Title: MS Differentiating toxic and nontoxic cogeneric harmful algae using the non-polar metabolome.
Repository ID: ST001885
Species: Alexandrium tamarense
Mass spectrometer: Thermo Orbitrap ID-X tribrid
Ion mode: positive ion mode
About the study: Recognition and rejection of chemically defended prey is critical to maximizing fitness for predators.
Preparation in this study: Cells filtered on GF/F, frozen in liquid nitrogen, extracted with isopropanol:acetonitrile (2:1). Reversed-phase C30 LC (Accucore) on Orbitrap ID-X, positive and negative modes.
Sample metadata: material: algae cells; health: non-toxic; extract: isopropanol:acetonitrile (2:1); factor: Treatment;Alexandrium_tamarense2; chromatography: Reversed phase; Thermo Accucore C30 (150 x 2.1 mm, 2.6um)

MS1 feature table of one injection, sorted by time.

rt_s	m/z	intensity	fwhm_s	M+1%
376	925.653	6.5e5	17	-
376	958.771	1.7e6	4	63
376	888.693	1.2e6	5	56
376	972.786	9.8e5	4	69
376	916.719	9.3e5	8	61
377	1060.818	2.5e6	4	76
377	1074.833	1.7e6	4	74
377	1018.771	1.3e6	4	75
377	784.666	7.6e5	6	53
377	990.739	2.3e6	4	67
377	616.509	6.8e5	4	58
378	925.488	1.2e6	4	78
379	998.802	3.9e6	4	66
379	943.499	3.2e6	5	74
379	712.588	2.9e6	5	47
379	692.531	2.1e6	6	28
379	810.625	2.0e6	4	50
379	959.494	2.0e6	5	67
379	948.729	1.3e6	14	-
379	894.718	1.1e6	5	64
379	919.664	8.9e5	6	65
379	838.656	7.1e5	5	64
379	1360.065	6.6e5	4	83
379	1016.755	5.8e5	6	72
380	942.739	2.8e6	4	63
380	714.603	2.3e6	6	54
380	880.703	2.0e6	4	58
380	792.672	6.3e5	6	56
380	341.305	5.9e5	5	24
380	908.755	4.8e6	4	57
380	838.677	3.7e6	4	56
380	922.771	2.7e6	4	59
380	866.708	2.2e6	4	55
380	906.718	1.0e6	5	-
380	492.405	1.0e6	44	-
380	669.546	7.5e5	5	46
380	479.392	7.1e5	43	-
380	843.632	7.1e5	4	68
380	790.598	6.2e5	4	48
381	691.527	4.5e6	6	-
381	940.724	2.1e6	4	65
381	644.561	1.7e6	4	44
381	968.755	9.5e5	5	93
381	836.640	7.6e5	5	59
381	949.732	7.2e5	21	-
381	938.708	2.8e6	5	59
381	1010.802	2.2e6	4	77
381	900.729	2.1e6	4	55
381	1024.817	1.4e6	4	78
382	1008.786	2.5e6	5	68
382	1022.802	1.7e6	5	66
382	966.739	1.5e6	6	56
382	894.682	1.1e6	19	57
382	660.556	1.7e6	6	49
382	1048.818	7.9e5	6	92
383	747.625	1.6e6	5	59
383	964.724	1.6e6	8	70
383	1034.802	1.5e6	5	85
383	992.755	8.2e5	4	63
383	830.687	6.6e5	4	56
383	478.389	2.4e6	43	-
383	1254.866	8.2e5	5	89
383	948.708	7.1e5	4	73
383	760.609	5.6e5	4	50
384	906.661	2.2e6	4	70
384	883.585	1.0e6	4	66
384	842.687	9.3e5	6	60
384	976.760	6.7e5	6	60
384	1166.787	5.6e5	4	101
385	1054.684	2.5e6	4	88
385	1068.700	1.9e6	4	83
385	866.630	1.5e6	3	74
385	966.572	1.1e6	4	-
385	970.580	1.0e6	4	41
385	672.593	1.0e6	4	48
385	852.671	8.9e5	14	-
385	978.718	8.3e5	7	75
385	1070.823	8.1e5	6	-
385	907.522	6.5e5	3	61
385	820.607	6.3e5	4	53
385	1060.818	6.1e5	4	89
385	989.561	6.0e5	3	79
385	911.745	5.8e5	6	59
385	1092.738	4.0e6	4	77
385	880.723	6.6e5	3	65
385	850.656	5.5e5	5	64
386	990.739	8.0e5	6	79
386	788.661	7.3e5	3	44
386	720.662	1.5e6	3	50
386	762.709	1.5e6	4	49
386	952.703	1.1e6	6	78
386	883.664	7.3e5	4	55
386	857.648	7.0e5	4	64
386	776.724	6.5e5	4	49
386	1071.826	6.0e5	6	39
386	906.739	5.5e5	3	43
387	697.586	2.2e6	3	39
387	852.693	1.5e6	5	53
387	877.653	8.9e5	3	70
387	746.677	7.5e5	3	36
387	932.734	7.0e5	11	-
387	701.619	4.2e6	4	50
387	832.241	2.2e6	4	60
387	1155.047	2.1e6	3	75
387	878.708	1.4e6	4	57
387	854.630	1.3e6	5	65
387	723.601	1.2e6	3	47
387	918.739	7.7e5	3	-
387	1380.913	7.3e5	4	80
387	925.731	7.1e5	4	-
387	814.656	5.7e5	5	81
388	872.698	4.9e6	4	59
388	920.698	3.0e6	8	52
388	551.503	2.5e6	3	42
388	902.687	2.1e6	10	69
388	1022.744	1.8e6	13	67
388	960.786	1.7e6	3	58
388	876.672	1.6e6	16	-
388	1028.734	1.4e6	4	50
388	1006.749	1.4e6	9	76
388	1030.749	1.3e6	18	73
388	974.802	1.0e6	4	82
388	836.640	7.6e5	4	64
388	888.671	6.3e5	4	53
388	804.614	5.9e5	4	44
388	1094.754	5.7e5	4	77
388	951.669	5.5e5	13	-
388	1181.063	4.7e6	3	75
388	640.588	9.2e5	4	50
389	946.713	3.3e6	16	66
389	313.274	2.5e6	4	27
389	820.667	9.2e5	6	70
389	685.499	5.9e5	6	-
390	896.698	3.3e6	6	63
390	339.289	2.1e6	3	22
390	916.724	1.8e6	4	61
390	610.661	1.6e6	5	35
390	595.530	1.6e6	3	44
390	1104.063	1.5e6	3	77
390	710.593	1.3e6	3	54
390	981.737	6.7e5	10	-
390	173.448	6.0e5	7	-
390	596.645	2.3e6	6	46
390	736.609	1.4e6	5	45
390	525.488	1.1e6	4	38
390	542.514	1.0e6	4	28
390	766.635	8.7e5	4	72
391	743.559	3.4e6	4	54
391	648.593	2.1e6	4	46
391	1010.802	2.1e6	4	56
391	974.744	1.6e6	7	-
391	1024.818	1.3e6	4	66
391	864.671	1.0e6	4	48
391	927.669	1.0e6	10	81
391	748.567	7.9e5	8	64
391	968.755	7.7e5	6	-
391	1338.081	6.8e5	4	105
391	1233.094	5.9e5	3	90
391	800.604	2.5e6	3	-
391	864.693	1.9e6	8	45
391	643.527	1.9e6	3	36
391	1238.050	1.8e6	3	91
391	838.677	1.6e6	4	44
391	954.718	1.2e6	8	77
391	535.556	1.0e6	4	43
391	658.541	8.3e5	5	-
391	903.563	6.7e5	4	74
391	603.535	5.9e5	4	-
392	856.703	2.2e6	4	61
392	790.656	1.3e6	5	55
392	934.770	1.1e6	5	53
392	792.614	1.0e6	4	79
392	828.672	6.2e5	4	59
392	688.609	5.6e5	4	32
392	895.621	1.8e6	3	48
392	688.588	8.7e5	4	-
392	769.575	8.5e5	4	66
392	904.724	8.4e5	3	78
392	678.567	7.9e5	4	-
392	667.527	7.5e5	3	52
392	908.755	7.5e5	3	48
392	882.716	5.6e5	2	-
393	1254.866	3.2e6	4	79
393	918.698	1.2e6	3	58
393	948.786	7.8e5	5	57
393	892.724	6.0e5	6	-
393	950.745	1.4e6	14	-
393	978.776	8.1e5	6	70
394	1116.771	2.1e6	4	98
394	840.672	1.5e6	4	62
394	1372.832	1.4e6	5	79
394	774.625	7.4e5	4	-
394	742.656	6.3e5	3	39
394	1024.760	6.0e5	6	79
394	992.791	5.9e5	8	61
394	885.601	3.7e6	4	62
394	868.646	3.6e6	3	57
394	964.739	3.2e6	3	68
394	826.713	2.0e6	3	61
394	1355.806	1.5e6	4	81
394	1004.734	1.1e6	7	73
394	877.675	1.0e6	15	-
394	907.656	9.6e5	3	51
394	934.750	7.1e5	6	82
394	804.672	5.7e5	6	-
394	844.703	5.7e5	3	58
395	972.729	3.1e6	10	-
395	892.645	2.2e6	3	57
395	675.604	1.7e6	3	31
395	762.625	1.2e6	5	58
395	726.640	1.2e6	3	52
395	964.724	8.6e5	5	-
395	1034.802	8.0e5	3	63
395	762.709	7.0e5	3	-
395	853.675	5.9e5	4	-
395	958.750	5.7e5	7	-
396	728.583	1.1e6	3	41
396	703.564	1.0e6	4	43
396	951.748	8.9e5	13	-
396	944.755	4.7e6	4	69
396	804.614	4.1e6	3	57
396	942.739	1.7e6	8	45
396	972.786	8.2e5	3	68
396	832.703	7.7e5	4	52
397	921.679	2.6e6	3	73
397	856.645	1.7e6	4	60
397	1012.818	1.1e6	7	80
397	1026.833	7.3e5	7	78
397	993.757	6.4e5	3	-
397	1194.785	5.8e5	4	80
397	806.687	5.5e5	4	-
397	568.530	2.5e6	4	44
397	638.608	1.5e6	4	54
397	948.729	1.3e6	7	-
397	596.561	1.1e6	4	41
397	436.342	1.1e6	10	-
398	886.713	3.9e6	4	59
398	971.695	3.5e6	3	64
398	551.504	2.8e6	4	42
398	928.760	1.5e6	4	68
398	1022.801	8.8e5	3	88
398	573.485	8.2e5	3	34
398	652.624	6.6e5	4	59
398	764.575	6.1e5	13	-
399	822.682	2.2e6	4	56
399	1076.849	4.6e6	3	70
399	1020.786	1.9e6	3	59
399	799.643	1.4e6	4	24
399	1369.821	1.2e6	4	74
399	1250.917	1.1e6	3	83
399	1386.848	1.1e6	3	80
399	943.743	1.0e6	7	-
399	997.711	8.4e5	3	65
399	1201.905	6.3e5	3	-
399	764.640	5.8e5	4	-
400	878.687	5.0e6	7	-
400	973.732	2.6e6	9	-
400	798.640	1.6e6	5	-
400	854.687	1.5e6	9	74
400	1582.138	1.5e6	3	83
400	998.744	1.2e6	11	65
400	906.776	1.0e6	3	62
400	1000.760	1.0e6	8	-
400	948.765	8.1e5	14	64
400	971.774	8.1e5	5	-
400	862.713	7.9e5	4	73
400	908.725	7.3e5	6	-
400	883.642	6.5e5	4	76
400	850.713	5.9e5	4	63
400	730.598	5.4e5	3	-
401	898.714	4.0e6	7	58
401	956.734	3.1e6	18	66
401	1120.769	1.7e6	4	80
401	688.588	1.5e6	3	48
401	1099.709	1.4e6	4	68
401	818.630	1.1e6	4	50
401	1024.760	1.1e6	6	93
401	794.630	7.5e5	4	42
401	750.559	7.2e5	10	-
401	618.525	6.6e5	3	54
401	1275.849	6.4e5	3	80
401	598.577	2.6e6	3	45
401	692.583	1.6e6	3	43
401	988.797	7.4e5	4	68
402	910.692	3.6e6	3	72
402	879.691	3.4e6	6	-
402	976.739	3.2e6	3	68
402	934.692	2.9e6	3	56
402	906.260	2.4e6	3	72
402	990.755	1.9e6	3	99
402	806.687	1.9e6	3	52
402	928.703	1.5e6	6	66
402	911.616	1.3e6	3	64
402	974.781	1.3e6	5	63
402	740.640	1.0e6	4	-
402	766.656	8.6e5	2	46
402	864.693	6.9e5	3	44
402	846.682	6.7e5	9	-
402	778.656	6.3e5	9	52
402	894.661	4.7e6	3	73
402	966.755	2.8e6	2	98
402	872.698	2.5e6	8	49
402	874.714	1.9e6	7	-
402	954.718	1.6e6	8	53
402	994.722	1.6e6	3	68
402	976.760	1.3e6	3	91
402	904.761	1.2e6	3	-
402	888.620	1.2e6	3	-
402	858.718	9.0e5	6	-
402	910.714	8.7e5	7	53
402	884.755	6.5e5	2	-
402	844.645	6.5e5	4	-
402	784.624	6.4e5	4	63
402	953.684	5.7e5	4	71
403	742.598	1.6e6	3	63
403	887.568	4.1e6	4	62
403	1332.913	1.2e6	3	94
403	1502.984	1.1e6	2	74
403	1778.359	1.0e6	4	96
404	934.711	4.4e6	5	68
404	593.598	2.8e6	3	47
404	680.703	1.5e6	4	50
404	694.719	1.3e6	4	50
404	1026.776	1.0e6	4	96
404	1825.453	8.9e5	2	71
404	1761.403	2.0e6	3	121
404	664.588	1.9e6	3	43
404	1787.418	1.8e6	3	105
404	968.756	1.7e6	7	71
404	1047.818	1.3e6	4	61
404	884.697	8.2e5	2	76
404	1052.849	8.1e5	3	70
404	782.645	7.3e5	4	-
405	1118.787	3.6e6	3	71
405	1122.784	7.5e5	4	-
405	864.673	5.7e5	4	-
406	950.802	3.7e6	4	79
406	812.698	3.7e6	4	47
406	976.817	3.0e6	4	81
406	1001.541	1.0e6	3	68
406	1150.886	9.5e5	3	81
406	1777.356	9.5e5	4	-
406	1020.738	8.3e5	4	73
406	1039.837	6.6e5	5	-
406	820.703	5.7e5	8	66
406	1094.787	4.2e6	3	71
406	924.729	4.1e6	7	62
406	903.564	3.2e6	3	69
406	887.616	2.7e6	4	80
406	1382.929	2.6e6	3	71
406	804.672	1.9e6	4	52
406	934.740	9.8e5	4	-
406	1004.791	9.0e5	5	96
406	824.698	8.6e5	3	57
406	802.656	8.2e5	4	65
406	884.728	6.2e5	2	-
406	1749.295	5.5e5	2	-
407	870.661	4.9e6	4	60
407	906.740	2.7e6	3	66
407	880.724	1.4e6	3	70
407	1018.807	1.2e6	6	56
407	950.781	1.0e6	5	80
407	844.645	8.8e5	3	83
407	939.726	8.7e5	4	-
407	934.770	6.1e5	2	-
407	978.755	5.1e6	3	87
407	876.729	2.6e6	2	-
407	1002.833	2.4e6	5	99
407	905.685	1.4e6	2	42
407	854.687	1.3e6	8	-
407	1797.303	1.1e6	3	160
407	1823.318	9.2e5	2	115
408	937.632	4.3e6	4	64
408	988.818	4.2e6	4	64
408	992.770	3.1e6	4	84
408	896.677	3.0e6	7	75
408	1847.319	1.7e6	2	134
408	988.739	1.6e6	3	69
408	1044.823	7.6e5	5	54
408	780.672	5.8e5	4	65
408	944.755	4.8e6	4	69
408	959.687	1.7e6	4	-
408	913.632	1.5e6	4	65
408	766.655	1.1e6	3	57
408	1283.901	9.6e5	3	-
408	1282.898	7.4e5	6	-
408	931.700	6.9e5	4	-
408	846.719	6.7e5	7	-
408	719.559	6.0e5	4	-
409	926.745	4.2e6	4	67
409	856.703	3.2e6	10	72
409	914.745	2.4e6	3	85
409	371.316	2.3e6	6	-
409	876.729	1.9e6	2	-
409	1014.833	1.9e6	3	69
409	1028.849	1.2e6	4	79
409	1192.933	1.1e6	3	96
409	970.807	1.1e6	4	75
409	647.459	1.1e6	3	50
409	762.625	8.7e5	4	-
